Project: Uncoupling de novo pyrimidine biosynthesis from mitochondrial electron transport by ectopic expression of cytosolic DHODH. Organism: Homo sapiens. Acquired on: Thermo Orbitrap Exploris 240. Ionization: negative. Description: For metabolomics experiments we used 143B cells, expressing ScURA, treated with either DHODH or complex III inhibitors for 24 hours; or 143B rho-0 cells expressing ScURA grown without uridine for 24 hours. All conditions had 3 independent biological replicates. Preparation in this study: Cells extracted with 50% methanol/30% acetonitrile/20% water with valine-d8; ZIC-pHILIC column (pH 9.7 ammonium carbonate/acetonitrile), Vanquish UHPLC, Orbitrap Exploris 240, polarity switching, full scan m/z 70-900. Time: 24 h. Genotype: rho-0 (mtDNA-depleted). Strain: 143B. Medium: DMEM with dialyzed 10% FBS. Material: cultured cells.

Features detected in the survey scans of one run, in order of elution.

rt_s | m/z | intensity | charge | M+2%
541 | 624.801 | 1.8e5 | - | -
542 | 608.836 | 4.7e5 | - | -
542 | 221.060 | 2.1e5 | - | -
542 | 85.030 | 2.1e5 | - | -
542 | 642.774 | 1.7e5 | - | -
543 | 82.030 | 1.7e5 | - | -
543 | 510.859 | 9.5e5 | - | -
543 | 189.052 | 4.1e5 | - | -
543 | 434.864 | 2.8e5 | - | -
543 | 728.795 | 2.2e5 | - | -
543 | 446.820 | 1.6e5 | - | -
544 | 272.934 | 5.2e5 | - | -
544 | 706.812 | 5.1e5 | - | -
544 | 294.928 | 2.1e5 | - | -
544 | 60.981 | 1.6e5 | - | -
544 | 96.009 | 1.6e5 | - | -
545 | 259.022 | 1.1e6 | - | -
545 | 216.928 | 8.9e5 | - | -
545 | 281.249 | 2.9e5 | - | -
545 | 103.999 | 2.0e5 | - | -
546 | 61.000 | 5.8e5 | - | -
546 | 168.991 | 5.0e5 | - | -
546 | 198.918 | 4.0e5 | - | -
546 | 237.134 | 2.8e5 | - | -
546 | 194.937 | 2.8e5 | - | -
547 | 297.243 | 3.7e5 | - | -
547 | 630.818 | 2.8e5 | - | -
547 | 185.118 | 2.7e5 | - | -
547 | 292.918 | 1.7e5 | - | -
548 | 428.856 | 2.5e5 | - | -
548 | 152.986 | 2.3e5 | - | -
548 | 269.249 | 2.0e5 | - | -
548 | 199.134 | 1.7e5 | - | -
548 | 88.004 | 1.5e5 | - | -
549 | 334.880 | 6.1e5 | - | -
549 | 387.009 | 4.7e5 | - | -
549 | 532.841 | 3.5e5 | - | -
549 | 89.043 | 2.0e5 | - | -
550 | 289.033 | 8.0e5 | - | -
550 | 490.869 | 1.6e5 | - | -
552 | 179.056 | 2.0e5 | - | -
552 | 430.993 | 1.8e5 | - | -
553 | 723.925 | 5.3e5 | - | -
553 | 98.025 | 5.1e5 | - | -
554 | 565.048 | 9.7e5 | - | -
554 | 625.934 | 2.5e5 | - | -
555 | 625.947 | 9.0e5 | 1 | -
555 | 701.942 | 5.7e5 | - | -
555 | 178.884 | 2.8e5 | - | -
556 | 402.994 | 4.1e5 | - | -
556 | 527.970 | 4.0e5 | - | -
556 | 681.952 | 3.3e5 | - | -
556 | 68.996 | 2.6e5 | - | -
556 | 289.115 | 2.5e5 | - | -
556 | 263.976 | 1.8e5 | - | -
556 | 562.906 | 1.6e5 | - | -
557 | 254.913 | 3.9e5 | - | -
557 | 426.012 | 2.4e5 | - | -
557 | 505.997 | 3.4e5 | - | -
557 | 128.997 | 2.6e5 | - | -
557 | 157.123 | 2.1e5 | - | -
557 | 543.935 | 1.7e5 | - | -
557 | 134.034 | 1.6e5 | - | -
557 | 166.994 | 1.4e5 | - | -
558 | 89.024 | 9.6e5 | - | -
558 | 158.009 | 4.2e5 | - | -
558 | 561.908 | 3.8e5 | - | -
558 | 801.990 | 3.1e5 | - | -
559 | 61.000 | 7.6e5 | - | -
559 | 162.982 | 2.6e5 | - | -
560 | 273.003 | 8.1e5 | - | -
560 | 370.989 | 7.0e5 | - | -
560 | 263.475 | 6.9e5 | - | -
560 | 171.103 | 4.2e5 | - | -
560 | 61.005 | 1.7e5 | - | -
561 | 392.971 | 8.3e5 | - | -
561 | 176.033 | 3.5e5 | - | -
561 | 157.025 | 2.5e5 | - | -
561 | 308.978 | 2.4e5 | - | -
561 | 417.020 | 2.1e5 | - | -
561 | 134.047 | 1.4e5 | - | -
562 | 294.995 | 7.2e5 | - | -
562 | 362.050 | 5.5e5 | - | -
562 | 704.013 | 3.5e5 | - | -
562 | 449.056 | 3.1e5 | - | -
562 | 569.015 | 3.1e5 | - | -
562 | 184.961 | 2.3e5 | - | -
562 | 114.020 | 1.9e5 | - | -
563 | 88.040 | 6.8e5 | - | -
563 | 197.895 | 4.6e5 | - | -
563 | 319.044 | 3.7e5 | - | -
563 | 349.053 | 3.3e5 | - | -
563 | 471.038 | 3.2e5 | - | -
564 | 490.948 | 3.7e5 | - | -
564 | 742.068 | 2.6e5 | - | -
565 | 60.986 | 6.6e5 | - | -
565 | 350.999 | 2.2e5 | - | -
566 | 197.018 | 2.7e5 | - | -
566 | 170.997 | 2.4e5 | - | -
566 | 476.958 | 2.2e5 | - | -
566 | 512.930 | 2.1e5 | - | -
566 | 414.953 | 1.6e5 | - | -
567 | 555.024 | 1.7e5 | - | -
567 | 378.981 | 1.4e5 | - | -
568 | 61.000 | 7.2e5 | - | -
568 | 226.864 | 4.5e5 | - | -
568 | 275.088 | 3.2e5 | - | -
568 | 519.052 | 2.5e5 | - | -
568 | 434.986 | 2.0e5 | - | -
568 | 401.051 | 1.2e5 | - | -
569 | 60.987 | 6.4e5 | - | -
570 | 285.073 | 2.1e5 | - | -
571 | 401.060 | 7.2e5 | - | -
572 | 149.009 | 1.5e5 | - | -
572 | 314.905 | 7.2e5 | - | -
572 | 392.892 | 3.4e5 | - | -
572 | 138.971 | 3.0e5 | - | -
572 | 103.999 | 2.4e5 | - | -
572 | 157.087 | 2.2e5 | - | -
572 | 174.947 | 1.9e5 | - | -
573 | 60.986 | 6.4e5 | - | -
573 | 199.000 | 2.3e5 | - | -
574 | 184.986 | 8.5e5 | - | -
575 | 235.987 | 5.8e5 | - | -
576 | 168.981 | 5.3e5 | - | -
576 | 434.864 | 2.4e5 | - | -
576 | 89.043 | 1.6e5 | - | -
576 | 102.056 | 1.2e5 | - | -
577 | 197.895 | 4.6e5 | - | -
577 | 336.887 | 3.7e5 | - | -
577 | 239.140 | 2.7e5 | - | -
577 | 166.994 | 1.5e5 | - | -
578 | 289.068 | 2.4e5 | - | -
579 | 216.928 | 5.8e5 | - | -
579 | 238.910 | 3.1e5 | - | -
580 | 116.929 | 7.9e5 | - | -
581 | 667.064 | 3.1e5 | - | -
581 | 744.083 | 2.1e5 | - | -
581 | 131.035 | 1.5e5 | - | -
582 | 611.144 | 2.5e5 | - | -
582 | 185.082 | 1.5e5 | - | -
584 | 281.161 | 1.8e5 | - | -
585 | 194.906 | 6.6e5 | - | -
585 | 198.918 | 2.7e5 | - | -
585 | 149.009 | 2.0e5 | - | -
585 | 82.030 | 1.2e5 | - | -
586 | 60.986 | 6.8e5 | - | -
586 | 61.000 | 5.5e5 | - | -
586 | 158.944 | 2.2e5 | - | -
587 | 100.986 | 2.3e5 | - | -
587 | 118.952 | 2.2e5 | - | -
587 | 61.004 | 2.0e5 | - | -
587 | 199.134 | 1.5e5 | - | -
587 | 588.075 | 4.9e5 | - | -
587 | 294.915 | 2.4e5 | - | -
587 | 88.040 | 1.4e5 | - | -
588 | 60.999 | 6.5e5 | - | -
588 | 196.939 | 3.2e5 | - | -
588 | 174.947 | 2.3e5 | - | -
589 | 88.988 | 5.6e5 | - | -
589 | 60.986 | 5.5e5 | - | -
589 | 261.073 | 4.5e5 | - | -
590 | 185.118 | 3.6e5 | - | -
590 | 89.043 | 1.5e5 | - | -
591 | 247.057 | 5.3e5 | - | -
592 | 213.150 | 2.0e5 | - | -
593 | 87.045 | 2.4e5 | - | -
594 | 138.971 | 7.0e5 | - | -
594 | 60.999 | 5.6e5 | - | -
594 | 430.993 | 1.8e5 | - | -
594 | 199.000 | 1.5e5 | - | -
595 | 482.961 | 4.5e5 | - | -
597 | 118.942 | 2.4e5 | - | -
598 | 111.009 | 1.1e6 | - | -
598 | 216.909 | 8.3e5 | - | -
598 | 272.924 | 3.6e5 | - | -
598 | 288.987 | 3.3e5 | - | -
598 | 157.123 | 2.3e5 | - | -
599 | 196.923 | 3.4e5 | - | -
599 | 294.906 | 1.8e5 | - | -
600 | 115.004 | 2.2e5 | - | -
600 | 336.868 | 2.0e5 | - | -
600 | 269.249 | 1.8e5 | - | -
601 | 196.885 | 5.7e5 | - | -
601 | 216.919 | 3.8e5 | - | -
601 | 472.976 | 2.2e5 | - | -
602 | 68.996 | 2.1e5 | - | -
602 | 185.082 | 1.5e5 | - | -
603 | 129.019 | 5.2e5 | - | -
603 | 194.937 | 5.2e5 | - | -
603 | 71.014 | 1.5e5 | - | -
603 | 89.043 | 1.3e5 | - | -
604 | 238.910 | 2.7e5 | - | -
604 | 85.030 | 2.3e5 | - | -
604 | 88.004 | 2.0e5 | - | -
604 | 82.030 | 1.5e5 | - | -
605 | 216.928 | 3.1e5 | - | -
605 | 185.155 | 1.7e5 | - | -
605 | 174.947 | 1.3e5 | - | -
606 | 61.000 | 6.9e5 | - | -
